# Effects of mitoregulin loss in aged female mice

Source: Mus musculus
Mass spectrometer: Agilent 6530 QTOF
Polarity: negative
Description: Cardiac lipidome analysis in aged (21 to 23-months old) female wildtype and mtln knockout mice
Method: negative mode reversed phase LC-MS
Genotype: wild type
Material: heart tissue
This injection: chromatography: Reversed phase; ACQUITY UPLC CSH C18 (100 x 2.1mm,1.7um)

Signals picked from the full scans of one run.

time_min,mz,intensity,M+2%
8.12,1534.1,9.8e3,-
8.12,762.5,3.6e3,-
8.13,691.3,1.1e4,29
8.13,1560.1,1.5e3,-
8.13,834.5,1.4e3,-
8.15,792.6,3.7e4,9
8.15,864.6,1.9e3,19
8.16,906.6,1.6e3,-
8.16,586.3,6.6e2,-
8.17,1602.1,6.0e2,-
8.18,581.5,7.4e4,5
8.19,788.6,4.0e3,-
8.21,880.6,3.1e4,12
8.21,818.6,2.7e3,16
8.21,649.5,2.3e3,-
8.21,1303.1,1.3e3,-
8.22,571.5,6.9e3,-
8.22,573.5,2.2e3,-
8.22,689.5,1.8e3,-
8.23,663.4,1.2e5,4
8.23,598.5,2.2e4,6
8.23,765.6,9.0e2,-
8.23,1279.1,7.7e2,-
8.24,856.6,1.5e4,12
8.24,126.9,6.9e3,-
8.24,1311.1,3.7e3,-
8.24,838.6,1.3e3,-
8.25,815.6,2.3e3,16
8.25,1213.6,7.3e2,-
8.26,742.5,4.8e4,8
8.26,764.6,2.2e3,-
8.26,1610.1,6.6e2,-
8.26,1586.1,6.2e2,-
8.28,774.5,6.0e5,11
8.28,1550.1,1.1e4,-
8.28,1518.1,2.1e3,-
8.28,902.5,8.8e2,-
8.29,750.5,5.8e3,-
8.29,780.6,2.8e3,16
8.29,842.5,1.3e3,-
8.30,868.6,4.3e3,16
8.30,800.6,4.2e3,-
8.30,1580.1,9.5e2,-
8.30,1235.8,7.5e2,-
8.31,804.6,2.1e4,10
8.31,1566.1,5.4e2,-
8.34,894.6,7.6e2,-
8.37,596.5,2.1e3,-
8.37,678.4,1.4e3,-
8.38,840.6,6.2e2,-
8.39,710.5,9.7e2,-
8.39,628.6,8.2e2,-
8.43,844.6,1.7e3,18
8.43,674.5,7.1e2,-
8.45,792.6,6.0e4,9
8.48,768.6,7.0e3,11
8.49,882.6,5.2e3,15
8.49,906.6,3.6e3,18
8.49,704.4,6.7e2,-
8.50,700.5,6.9e3,11
8.50,622.5,1.3e3,-
8.53,750.5,7.1e4,9
8.55,803.6,7.7e4,9
8.55,776.6,4.1e4,11
8.55,347.2,2.0e4,9
8.55,780.6,4.5e3,13
8.56,301.2,7.5e4,7
8.56,871.6,5.3e2,-
8.57,806.6,3.5e4,9
8.58,765.4,6.1e2,-
8.61,766.5,2.0e3,-
8.62,894.6,6.4e2,-
8.63,790.5,9.6e3,-
8.66,832.6,1.2e5,9
8.66,900.6,7.3e2,-
8.66,1620.2,6.4e2,-
8.67,855.7,1.5e4,13
8.67,753.6,1.4e3,-
8.68,726.5,1.9e4,10
8.68,595.5,7.7e2,-
8.68,756.6,5.5e2,-
8.69,829.6,1.7e4,13
8.69,788.6,5.8e3,-
8.69,779.6,1.6e3,-
8.70,1005.6,6.0e2,-
8.71,794.6,6.1e3,11
8.73,818.6,3.7e3,-
8.76,1185.7,9.1e2,-
8.79,858.6,7.3e3,14
8.80,729.6,5.9e2,-
8.81,691.6,5.5e2,-
8.83,610.5,3.0e4,7
8.83,600.5,2.7e3,-
8.83,602.5,1.0e3,-
8.85,692.4,1.3e4,8
8.85,627.5,2.8e3,-
8.85,678.5,8.3e2,-
8.89,800.6,6.8e2,-
8.90,744.6,1.3e4,-
8.95,718.5,1.1e4,8
8.96,653.5,2.4e3,11
8.96,764.5,9.2e2,-
8.96,875.7,9.0e2,-
8.98,636.6,1.5e4,8
8.98,703.4,6.9e2,-
9.00,817.6,2.4e4,11
9.00,770.6,1.5e3,-
9.08,846.6,1.4e3,-
9.11,688.6,1.2e3,-
9.12,828.6,1.5e3,-
9.12,870.6,6.6e2,-
9.13,802.6,4.0e4,13
9.13,843.7,7.7e3,13
9.13,677.5,1.6e3,-
9.14,609.6,3.1e5,6
9.14,691.5,6.4e4,5
9.14,626.5,8.0e3,-
9.14,778.6,3.8e3,-
9.14,126.9,2.9e3,-
9.14,601.5,1.9e3,-
9.15,599.5,5.0e3,-
9.27,702.5,1.3e3,-
9.28,624.6,4.3e3,-
9.28,641.5,7.5e2,-
9.30,706.5,4.6e3,8
9.30,614.5,6.4e2,-
9.32,738.5,1.4e3,-
9.32,656.6,1.0e3,-
9.37,728.6,2.4e3,20
9.39,857.7,5.5e4,10
9.39,778.6,1.3e4,-
9.39,805.6,1.8e3,-
9.39,925.7,6.2e2,-
9.40,732.5,1.7e3,-
9.40,676.6,6.3e2,-
9.40,667.6,6.1e2,-
9.41,650.6,7.3e3,10
9.41,640.5,5.8e2,-
9.43,831.7,1.2e5,9
9.44,899.6,1.2e3,-
9.46,860.7,1.8e3,18
9.52,780.6,1.7e3,-
9.53,754.6,2.4e3,-
9.54,585.3,2.7e3,28
9.66,687.5,7.9e2,-
9.66,756.6,7.6e2,-
9.71,628.5,2.7e3,-
9.72,638.6,3.3e4,7
9.72,854.7,8.7e2,-
9.73,720.5,2.9e4,7
9.73,655.6,3.4e3,11
9.73,630.5,1.1e3,-
9.73,706.6,1.1e3,-
9.73,834.7,6.2e2,-
9.75,910.6,5.6e2,-
9.76,828.7,1.7e3,-
9.79,772.5,8.1e3,-
9.80,707.6,1.1e3,-
9.80,680.6,9.5e2,-
9.82,527.4,5.5e4,5
9.83,690.6,1.5e4,11
9.83,682.6,1.3e3,-
9.84,913.7,9.3e2,-
9.84,871.7,7.3e2,-
9.85,664.6,4.1e4,8
9.86,845.7,4.0e4,11
9.86,681.6,2.4e3,-
9.88,746.5,1.0e4,10
9.88,732.6,5.5e2,-
9.90,861.4,7.1e2,-
10.01,722.5,1.4e3,-
10.02,637.6,6.1e4,7
10.02,654.6,3.6e3,-
10.02,627.6,2.3e3,-
10.02,629.6,9.8e2,-
10.03,719.5,4.5e4,6
10.03,705.6,8.8e2,-
10.09,793.5,6.8e2,-
10.09,710.6,5.8e2,-
10.15,734.5,1.3e4,9
10.15,652.6,9.4e3,-
10.15,669.6,1.3e3,-
10.15,642.6,1.2e3,-
10.16,766.5,2.1e3,-
10.16,842.7,1.0e3,-
10.18,684.6,1.1e3,-
10.21,786.5,6.7e2,-
10.23,704.6,7.8e2,-
10.27,859.7,4.9e4,10
10.27,678.6,2.8e4,9
10.27,695.6,2.3e3,13
10.27,670.6,8.8e2,-
10.28,668.6,1.9e3,-
10.28,927.7,1.1e3,-
10.29,746.6,6.9e2,-
10.37,760.5,1.3e4,29
10.37,691.5,5.4e2,-
10.38,850.6,1.1e4,-
10.38,746.5,2.6e3,-
10.38,766.5,1.7e3,-
10.38,772.5,1.2e3,-
10.38,789.5,8.0e2,-
10.38,856.6,6.2e2,-
10.41,907.5,5.7e2,-
10.42,443.2,4.9e3,17
10.42,347.2,8.9e2,-
10.42,301.2,7.3e2,-
10.42,905.5,6.6e2,-
10.43,124.0,5.7e2,-
10.44,126.9,1.2e4,-
10.44,457.3,8.2e3,5
10.44,377.3,2.0e3,16
10.48,833.4,2.4e3,-
10.48,726.6,8.3e2,-
10.49,682.6,7.2e3,-
10.50,774.5,9.1e4,7
10.50,709.6,9.6e3,11
10.50,780.5,1.9e3,-
10.50,698.6,1.0e3,-
10.52,683.6,1.1e4,14
10.53,692.6,3.4e4,9
10.53,656.6,5.7e3,-
10.53,804.6,1.5e3,-
10.53,778.6,1.1e3,-
10.53,760.6,8.1e2,-
10.53,773.5,7.5e2,-
10.53,876.6,7.1e2,-
10.53,1007.7,6.2e2,-
10.53,846.7,5.9e2,-
10.53,938.6,5.4e2,-
10.54,878.6,1.3e4,19
10.54,850.6,1.2e4,19
10.54,790.5,1.0e4,16
10.54,854.6,3.6e3,-
10.54,658.6,2.3e3,-
10.54,861.7,2.2e3,17
10.54,826.6,1.8e3,-
10.54,788.5,1.5e3,-
10.54,914.7,1.4e3,-
10.54,802.6,1.3e3,-
10.54,830.6,1.2e3,-
10.54,834.6,9.2e2,-
10.54,874.6,8.4e2,-
10.54,767.5,8.0e2,-
10.54,800.6,6.5e2,-
10.54,836.6,6.1e2,-
10.55,748.5,1.1e5,6
10.55,856.7,4.2e3,19
10.56,666.6,8.2e4,7
10.57,734.6,1.4e3,-
10.67,873.7,1.5e3,16
10.67,760.6,6.0e2,-
10.68,692.6,1.5e4,-
10.82,777.5,9.4e2,-
10.85,750.5,1.9e3,-
10.85,668.6,6.7e2,-
10.86,747.5,2.6e3,-
10.87,665.6,1.0e3,-
10.89,794.6,2.1e3,-
10.91,788.5,1.9e3,-
10.92,712.6,7.4e2,-
10.97,762.5,4.4e4,8
10.97,680.6,2.6e4,9
10.97,697.6,2.3e3,12
10.97,672.6,8.6e2,-
10.97,748.6,6.6e2,-
10.98,670.6,2.1e3,-
11.00,1009.7,5.7e2,-
11.07,706.6,7.5e2,-
11.10,795.6,9.6e2,-
11.11,794.6,8.2e2,-
11.12,491.4,5.4e2,-
11.23,764.5,1.1e3,-
11.25,785.5,8.7e2,-
11.26,703.6,6.7e2,-
11.34,684.6,2.2e3,-
11.36,776.5,4.9e4,8
11.36,694.6,3.1e4,9
11.36,711.6,2.4e3,14
11.36,762.6,6.4e2,-
11.37,686.6,7.7e2,-
11.46,802.6,8.2e2,-
11.52,1493.9,5.8e2,-
11.58,843.6,1.3e3,-
11.59,778.6,3.3e3,12
11.59,696.6,1.2e3,-
11.64,1544.0,7.1e3,-
11.64,772.0,1.3e3,-
11.65,771.5,1.6e3,-
11.66,1565.9,6.2e2,-
11.69,794.6,1.1e3,-
11.72,708.6,8.5e2,-
11.79,776.5,5.4e2,-
11.83,1445.9,8.9e2,-
11.84,1469.9,1.1e3,-
11.92,1496.0,3.8e4,-
11.92,747.5,6.7e3,-
11.92,748.0,6.2e3,-
11.92,1517.9,1.0e3,-
11.97,731.7,1.1e4,11
12.01,813.6,4.9e3,11
12.02,585.3,7.5e2,-
12.03,126.9,3.3e3,-
12.03,1547.0,6.2e2,-
12.05,1522.0,1.7e3,-
12.07,1546.0,7.8e2,-
12.07,722.7,6.3e2,-
12.08,804.6,1.9e3,14
12.13,1472.0,1.5e3,-
12.14,1421.9,2.0e3,-
12.21,1448.0,5.8e4,-
12.21,723.5,6.8e3,-
12.21,724.0,6.1e3,-
12.22,1469.9,1.3e3,-
12.34,748.5,1.8e3,-
12.34,736.5,9.6e2,-
12.35,1498.0,8.8e3,-
12.35,1474.0,4.3e3,-
12.35,749.0,1.7e3,-
12.35,737.0,7.7e2,-
12.37,749.5,7.5e2,-
12.42,1524.0,1.2e3,-
12.55,1424.0,1.0e3,-
12.62,725.0,1.8e3,-
12.64,1450.0,2.2e4,-
12.64,724.5,2.0e3,-
12.65,1472.0,1.0e3,-
12.68,862.7,5.5e2,-
12.72,1476.0,3.0e3,-
12.78,1500.0,7.3e2,-
13.01,1426.0,6.9e2,-
13.04,1452.0,5.1e3,-
13.04,726.0,8.6e2,-
13.06,725.5,8.3e2,-
13.07,1474.0,7.2e2,-
13.10,1478.0,1.2e3,-
13.11,147.0,7.8e2,-
13.29,276.8,7.1e2,-
13.30,126.9,3.4e3,-
13.33,211.9,8.7e2,-
13.39,1428.0,6.4e2,-
13.49,181.1,7.7e2,-
13.55,113.0,4.4e3,-
13.56,230.0,5.9e2,-
13.57,181.1,1.3e3,-
13.65,130.0,6.4e2,-
13.75,276.8,7.8e2,-
13.78,211.9,9.0e2,-
13.90,181.1,9.7e2,-
13.99,113.0,5.4e3,-
13.99,230.0,6.9e2,-
14.00,181.1,1.4e3,-
14.01,179.1,6.3e2,-
14.02,377.3,1.4e3,-
14.02,249.0,6.5e2,-
14.20,958.9,5.3e2,-
14.27,1053.9,1.0e4,24
14.28,276.8,1.8e3,-
14.32,211.9,1.2e3,-
14.34,181.1,7.8e2,-
14.38,181.1,1.3e3,-
14.39,113.0,3.8e3,-
14.39,377.3,1.5e3,30
14.39,230.0,6.6e2,-
14.40,179.1,5.7e2,-
14.40,249.0,5.4e2,-
14.45,130.0,5.5e2,-
14.50,1053.9,8.0e2,-
14.72,790.5,3.2e3,18
14.72,762.5,1.2e3,-
14.72,826.6,7.9e2,-
14.72,804.6,5.4e2,-
14.73,878.6,4.0e3,23
14.73,851.6,2.1e3,17
14.73,854.6,1.2e3,-
14.73,746.5,9.2e2,-
14.73,788.5,7.0e2,-
14.73,855.6,5.9e2,-
14.73,766.5,5.9e2,-
14.74,850.6,3.9e3,24
14.78,774.5,6.6e2,-
14.89,1122.0,5.9e2,-
14.90,380.7,5.9e2,-
14.98,126.9,8.7e3,-
14.99,1190.1,4.3e3,-
15.06,131.0,9.5e2,-
15.09,1258.1,1.4e4,-
15.11,147.0,1.8e3,-
15.18,1326.2,3.9e3,-
15.24,446.6,6.0e2,-
15.25,276.8,3.4e3,-
15.25,211.9,2.7e3,-
15.26,444.6,9.5e2,-
17.36,379.3,5.5e2,-
17.39,311.2,5.3e2,-
17.43,341.9,8.7e2,-
17.67,113.0,7.7e3,-
17.67,249.0,1.1e3,-
17.67,316.9,7.5e2,-
17.67,181.0,5.3e2,-
